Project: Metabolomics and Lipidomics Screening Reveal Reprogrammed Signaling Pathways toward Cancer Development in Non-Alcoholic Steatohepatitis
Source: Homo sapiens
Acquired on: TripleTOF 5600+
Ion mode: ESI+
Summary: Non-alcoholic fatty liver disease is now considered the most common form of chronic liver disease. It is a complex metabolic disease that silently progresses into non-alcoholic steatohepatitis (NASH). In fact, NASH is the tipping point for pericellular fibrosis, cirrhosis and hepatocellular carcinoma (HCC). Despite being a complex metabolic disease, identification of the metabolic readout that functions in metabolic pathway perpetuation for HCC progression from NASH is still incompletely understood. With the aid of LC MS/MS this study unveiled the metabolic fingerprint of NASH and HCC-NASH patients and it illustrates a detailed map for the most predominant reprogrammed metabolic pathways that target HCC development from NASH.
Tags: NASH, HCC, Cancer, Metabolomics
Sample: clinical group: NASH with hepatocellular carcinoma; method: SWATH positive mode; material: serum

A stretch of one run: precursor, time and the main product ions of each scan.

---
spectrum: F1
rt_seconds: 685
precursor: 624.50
m_z: [606.1934, 607.3239, 355.2651, 610.1817, 373.2763, 602.3519, 605.3318, 612.1779, 601.3029, 174.8853, 608.3333, 607.1924, 606.3379, 611.1827, 608.1837, 603.3593, 621.2664, 414.3004, 609.3057, 374.2772, 567.3192, 355.0721]
rel: [1.000, 0.844, 0.682, 0.671, 0.633, 0.612, 0.518, 0.377, 0.371, 0.349, 0.343, 0.306, 0.291, 0.286, 0.273, 0.266, 0.266, 0.259, 0.233, 0.226, 0.223, 0.221]

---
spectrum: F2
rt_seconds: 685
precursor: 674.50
m_z: [667.3363, 653.3051, 668.3276, 664.2985, 663.2953, 665.3090, 662.2971, 661.2415, 655.2904, 657.3317, 659.3060, 669.3378, 662.3832, 651.3593, 355.0718, 654.3226, 630.1783, 660.2986, 429.0881, 670.3188, 666.3105, 671.3436]
rel: [1.000, 0.528, 0.446, 0.429, 0.384, 0.318, 0.289, 0.279, 0.227, 0.203, 0.193, 0.180, 0.173, 0.168, 0.164, 0.163, 0.159, 0.159, 0.156, 0.150, 0.149, 0.140]

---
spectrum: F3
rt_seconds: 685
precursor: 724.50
m_z: [713.4317, 717.2552, 718.0742, 703.3388, 714.3386, 717.3732, 708.4060, 707.3301, 706.3916, 710.1651, 711.3287, 712.3267, 702.0967, 710.4098, 713.3180, 701.3860, 702.4308, 720.4005, 721.3316, 709.1290, 704.0914, 628.1733]
rel: [1.000, 0.888, 0.886, 0.842, 0.824, 0.792, 0.769, 0.768, 0.766, 0.727, 0.691, 0.654, 0.645, 0.635, 0.635, 0.628, 0.531, 0.520, 0.503, 0.495, 0.478, 0.469]

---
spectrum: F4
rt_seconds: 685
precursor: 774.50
m_z: [751.3525, 758.2199, 753.3396, 759.2183, 757.3437, 752.3415, 771.3835, 758.4274, 765.3649, 754.3068, 769.3634, 763.3310, 751.4542, 759.3558, 702.0946, 644.1380, 768.4801, 760.2175, 762.4025, 771.2703, 766.4007, 754.4086]
rel: [1.000, 0.588, 0.452, 0.434, 0.416, 0.414, 0.410, 0.388, 0.372, 0.369, 0.345, 0.309, 0.305, 0.289, 0.287, 0.276, 0.273, 0.263, 0.253, 0.237, 0.235, 0.234]

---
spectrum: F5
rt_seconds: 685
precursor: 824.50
m_z: [470.2744, 817.4130, 343.2103, 804.3944, 811.3652, 807.3661, 813.4190, 815.2754, 803.4582, 813.3831, 821.4946, 801.4211, 818.3266, 628.1650, 806.4615, 414.2950, 819.3340, 812.5273, 810.3826, 801.3647, 805.4153, 805.0964]
rel: [1.000, 0.999, 0.995, 0.814, 0.743, 0.705, 0.702, 0.665, 0.625, 0.607, 0.549, 0.545, 0.531, 0.515, 0.507, 0.504, 0.491, 0.469, 0.469, 0.467, 0.449, 0.449]

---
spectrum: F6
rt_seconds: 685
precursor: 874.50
m_z: [414.3007, 857.3688, 861.4279, 870.0329, 862.4746, 859.4164, 432.3172, 470.2646, 870.4060, 868.4954, 854.3166, 861.1629, 644.1497, 606.1895, 856.4714, 856.3719, 853.9624, 852.4849, 860.3470, 869.3539, 867.3315, 871.2413]
rel: [1.000, 0.577, 0.550, 0.500, 0.462, 0.448, 0.429, 0.429, 0.413, 0.412, 0.385, 0.331, 0.310, 0.301, 0.294, 0.269, 0.269, 0.256, 0.255, 0.245, 0.245, 0.245]

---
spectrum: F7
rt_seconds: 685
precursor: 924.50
m_z: [900.6307, 903.4178, 415.3025, 901.6397, 913.4474, 917.4531, 912.2809, 922.0103, 918.1227, 911.4453, 909.4523, 904.4847, 901.9127, 915.4197, 906.5032, 909.2752, 918.5464, 911.9412, 644.1452, 907.7857, 916.5651, 912.4702]
rel: [1.000, 0.870, 0.799, 0.736, 0.704, 0.666, 0.665, 0.612, 0.568, 0.548, 0.527, 0.526, 0.471, 0.455, 0.455, 0.453, 0.437, 0.435, 0.415, 0.414, 0.399, 0.399]

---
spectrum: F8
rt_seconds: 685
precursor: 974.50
m_z: [899.6486, 900.6436, 414.2996, 901.6508, 957.4381, 967.4655, 964.5990, 968.5831, 959.4952, 952.6664, 962.5499, 954.4614, 966.2825, 902.6581, 432.3089, 968.3642, 961.4874, 450.3291, 971.4932, 965.3623, 955.3936, 963.4313]
rel: [1.000, 0.596, 0.486, 0.240, 0.210, 0.179, 0.160, 0.156, 0.146, 0.136, 0.134, 0.128, 0.128, 0.120, 0.120, 0.119, 0.114, 0.113, 0.110, 0.110, 0.109, 0.106]

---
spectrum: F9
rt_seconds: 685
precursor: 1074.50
m_z: [979.5856, 899.6350, 1059.5405, 980.5854, 470.2682, 1058.2922, 1060.5507, 900.6351, 1058.0442, 1017.5354, 1053.5245, 981.6024, 1067.5389, 1068.5236, 414.2994, 901.6489, 1057.7797, 1056.3962, 1061.5588, 1063.7953, 1059.0477, 1070.5120]
rel: [1.000, 0.993, 0.729, 0.641, 0.538, 0.504, 0.499, 0.489, 0.325, 0.320, 0.319, 0.302, 0.278, 0.278, 0.265, 0.260, 0.252, 0.250, 0.240, 0.234, 0.214, 0.204]

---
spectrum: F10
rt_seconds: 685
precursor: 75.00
m_z: [59.0499, 69.0436, 53.0020, 71.0470, 60.0526, 70.0648, 65.0377, 55.0540, 58.0655, 60.0818, 56.0472, 61.0297, 68.0540, 72.0813, 51.0209, 67.0534, 61.0430, 50.0142, 53.0366, 67.9911]
rel: [1.000, 0.186, 0.148, 0.103, 0.100, 0.091, 0.082, 0.070, 0.068, 0.068, 0.061, 0.048, 0.044, 0.040, 0.038, 0.033, 0.032, 0.029, 0.025, 0.022]

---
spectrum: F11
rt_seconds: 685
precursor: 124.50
m_z: [118.0882, 58.0658, 73.0639, 59.0485, 65.0396, 121.0302, 91.0548, 70.0657, 72.0800, 59.0723, 119.0867, 93.0597, 109.0085, 120.0772, 122.0967, 77.0398, 55.0545, 107.0710, 117.0721, 114.0899, 100.0773, 101.0469]
rel: [1.000, 0.599, 0.479, 0.469, 0.291, 0.278, 0.242, 0.217, 0.215, 0.214, 0.159, 0.139, 0.138, 0.133, 0.133, 0.127, 0.116, 0.112, 0.112, 0.109, 0.108, 0.108]

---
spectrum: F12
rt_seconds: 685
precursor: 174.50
m_z: [149.0241, 162.1131, 135.0467, 73.0647, 135.1043, 130.0652, 163.0395, 93.0694, 131.0845, 137.1014, 84.9609, 163.1261, 116.0651, 121.0979, 107.0853, 158.0962, 133.1041, 121.0288, 157.0934, 159.0808, 77.0393, 105.0706]
rel: [1.000, 0.689, 0.511, 0.487, 0.412, 0.396, 0.378, 0.351, 0.348, 0.336, 0.335, 0.333, 0.291, 0.289, 0.280, 0.276, 0.273, 0.269, 0.264, 0.255, 0.245, 0.243]
